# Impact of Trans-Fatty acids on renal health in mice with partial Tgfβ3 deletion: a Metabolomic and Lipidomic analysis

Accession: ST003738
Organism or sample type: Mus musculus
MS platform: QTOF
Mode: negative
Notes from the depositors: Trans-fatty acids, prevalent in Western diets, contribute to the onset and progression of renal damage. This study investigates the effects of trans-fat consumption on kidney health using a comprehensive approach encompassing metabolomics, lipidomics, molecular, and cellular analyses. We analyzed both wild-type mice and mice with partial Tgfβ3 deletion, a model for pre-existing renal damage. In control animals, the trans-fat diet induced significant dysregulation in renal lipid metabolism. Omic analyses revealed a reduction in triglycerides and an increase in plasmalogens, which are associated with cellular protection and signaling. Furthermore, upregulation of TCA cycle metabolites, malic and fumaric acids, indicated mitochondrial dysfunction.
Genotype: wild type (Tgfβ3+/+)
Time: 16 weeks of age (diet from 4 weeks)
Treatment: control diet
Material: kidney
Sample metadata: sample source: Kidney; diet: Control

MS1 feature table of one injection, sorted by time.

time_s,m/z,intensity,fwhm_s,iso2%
1947,546.817,1.2e3,30,-
1947,758.739,1.1e3,26,-
1947,250.145,1.1e3,45,-
1948,678.794,1.8e3,26,-
1948,154.991,1.7e3,29,-
1948,644.844,9.5e2,43,-
1949,476.831,2.4e3,31,-
1949,795.718,9.9e2,25,-
1949,614.803,9.7e2,31,-
1950,203.973,2.8e3,28,-
1950,660.972,1.3e3,37,-
1950,746.781,1.3e3,31,-
1950,744.781,1.2e3,49,-
1950,214.914,1.1e3,17,-
1950,690.750,9.7e2,24,-
1950,622.765,9.7e2,23,-
1950,814.769,9.5e2,31,-
1951,342.854,3.1e3,23,-
1951,544.819,1.9e3,25,-
1951,88.945,1.4e3,25,-
1951,680.793,1.3e3,29,-
1951,174.998,1.3e3,48,-
1951,612.806,1.3e3,35,-
1951,118.895,1.3e3,19,-
1951,196.921,1.1e3,50,-
1951,592.832,1.1e3,22,-
1951,276.887,1.0e3,16,-
1951,171.947,1.0e3,33,-
1951,132.934,1.0e3,29,-
1952,324.883,3.0e3,23,-
1952,410.840,9.8e2,35,-
1953,756.738,9.5e2,24,-
1954,337.864,1.6e3,29,-
1954,344.858,1.2e3,46,-
1954,56.964,1.1e3,50,-
1955,326.877,1.7e3,24,-
1955,374.987,1.3e3,32,-
1955,594.837,9.6e2,36,-
1956,610.975,1.4e3,45,-
1956,339.864,1.1e3,23,-
1956,471.837,1.0e3,17,-
1957,349.903,2.8e3,21,-
1957,188.946,2.7e3,19,-
1957,483.856,1.7e3,16,-
1957,512.872,1.7e3,14,-
1957,510.981,1.5e3,31,-
1957,57.962,1.3e3,29,-
1957,842.947,1.2e3,155,-
1957,620.769,1.1e3,25,-
1958,472.833,3.0e3,28,-
1958,335.862,2.6e3,12,-
1958,540.820,2.3e3,34,-
1958,676.793,1.9e3,58,-
1958,608.807,1.6e3,44,-
1958,754.736,1.2e3,17,-
1958,353.898,1.1e3,24,-
1958,926.949,1.1e3,44,-
1958,325.905,1.1e3,47,-
1958,395.900,1.0e3,22,-
1958,710.969,9.6e2,41,-
1959,304.983,1.6e3,52,-
1959,404.848,1.5e3,18,-
1959,380.922,1.5e3,27,-
1959,460.984,1.3e3,39,-
1959,285.939,1.1e3,14,-
1959,141.936,1.0e3,22,-
1960,390.004,2.9e3,7,-
1960,126.936,1.7e3,46,-
1960,560.978,1.5e3,64,-
1960,241.051,1.4e3,7,-
1960,149.024,1.4e3,5,-
1960,576.973,1.1e3,87,-
1960,480.821,1.0e3,25,-
1960,524.975,9.8e2,54,-
1961,135.045,1.8e3,7,-
1961,212.048,1.7e3,6,-
1961,227.071,1.6e3,8,-
1961,97.946,1.6e3,25,-
1961,424.984,1.4e3,47,-
1961,324.990,1.2e3,35,-
1961,474.980,1.2e3,45,-
1961,271.062,1.2e3,5,-
1961,255.066,1.2e3,5,-
1961,334.867,1.1e3,10,-
1961,412.981,1.1e3,51,-
1961,410.988,1.0e3,21,-
1961,225.055,9.3e2,5,-
1962,70.999,2.0e3,15,-
1962,116.986,1.8e3,33,-
1962,267.934,1.6e3,10,-
1962,481.855,1.6e3,14,-
1962,480.015,1.5e3,8,-
1962,354.980,1.5e3,43,-
1962,358.987,1.4e3,5,-
1962,276.895,1.3e3,12,-
1962,303.914,1.2e3,30,-
1962,534.805,1.2e3,14,-
1962,480.813,1.1e3,11,-
1962,274.992,1.1e3,34,-
1962,526.975,1.0e3,36,-
1962,494.067,1.0e3,6,-
1962,454.974,1.0e3,17,-
1962,274.960,9.6e2,9,-
1963,163.925,2.7e3,6,-
1963,333.077,2.7e3,8,-
1963,290.933,2.7e3,9,-
1963,276.897,2.5e3,9,-
1963,456.861,2.4e3,26,-
1963,388.874,2.4e3,20,-
1963,319.890,2.3e3,11,-
1963,434.870,2.3e3,3,-
1963,178.951,2.2e3,14,-
1963,372.900,2.1e3,8,-
1963,165.938,2.0e3,10,-
1963,524.850,1.9e3,20,-
1963,403.984,1.6e3,6,-
1963,308.906,1.6e3,28,-
1963,466.825,1.5e3,15,-
1963,602.793,1.5e3,18,-
1963,586.820,1.5e3,7,-
1963,318.892,1.4e3,13,-
1963,123.005,1.4e3,23,-
1963,272.960,1.2e3,16,-
1963,275.904,1.2e3,26,-
1963,486.144,1.2e3,8,-
1963,654.804,1.1e3,11,-
1963,418.036,1.1e3,5,-
1963,270.980,1.1e3,24,-
1963,303.912,1.1e3,10,-
1963,592.836,1.1e3,80,-
1963,660.820,1.0e3,156,-
1963,540.056,1.0e3,5,-
1963,670.777,1.0e3,27,-
1963,452.847,9.5e2,9,-
1964,310.931,3.2e3,18,-
1964,162.983,3.0e3,9,-
1964,378.919,2.6e3,17,-
1964,440.886,1.8e3,13,-
1964,199.899,1.5e3,10,-
1964,437.815,1.4e3,9,-
1964,379.978,1.4e3,6,-
1964,508.873,1.4e3,26,-
1964,494.031,1.4e3,7,-
1964,258.984,1.4e3,9,-
1964,148.955,1.3e3,13,-
1964,213.916,1.3e3,17,-
1964,482.813,1.3e3,13,-
1964,303.883,1.2e3,87,-
1964,119.931,1.0e3,32,-
1964,303.861,9.7e2,14,-
1965,194.989,3.0e3,27,-
1965,144.992,2.4e3,20,-
1965,191.946,2.3e3,13,-
1965,393.115,1.8e3,8,-
1965,220.982,1.8e3,26,-
1965,524.041,1.7e3,7,-
1965,294.983,1.6e3,6,-
1965,605.160,1.4e3,14,-
1965,128.932,1.3e3,144,-
1965,543.146,1.1e3,6,-
1965,290.986,9.7e2,24,-
1965,365.888,9.6e2,12,-
1965,393.980,9.5e2,34,-
1966,456.007,3.0e3,6,-
1966,466.036,2.9e3,8,-
1966,173.871,2.7e3,13,-
1966,469.987,2.2e3,4,-
1966,244.985,2.0e3,19,-
1966,263.867,1.5e3,22,-
1966,662.089,1.2e3,7,-
1966,366.904,1.1e3,11,-
1966,305.864,9.8e2,14,-
1966,974.933,9.8e2,135,-
1967,262.858,3.2e3,12,-
1967,206.973,3.1e3,14,-
1967,218.868,2.4e3,18,-
1967,309.963,2.3e3,9,-
1967,458.002,2.1e3,9,-
1967,129.880,2.1e3,14,-
1967,324.886,2.0e3,12,-
1967,443.830,1.7e3,16,-
1967,208.984,1.7e3,29,-
1967,375.843,1.5e3,16,-
1967,294.989,1.4e3,5,-
1967,172.991,1.3e3,19,-
1967,459.956,1.3e3,4,-
1967,118.943,1.3e3,9,-
1967,445.978,1.1e3,7,-
1967,248.883,1.1e3,27,-
1967,392.884,1.1e3,9,-
1967,511.826,1.0e3,26,-
1968,174.878,2.5e3,11,-
1968,373.954,2.3e3,7,-
1968,162.839,2.2e3,9,-
1968,160.842,2.1e3,9,-
1968,406.854,2.1e3,49,-
1968,130.888,1.6e3,15,-
1968,258.981,1.4e3,34,-
1968,462.977,1.4e3,67,-
1968,831.950,1.3e3,67,-
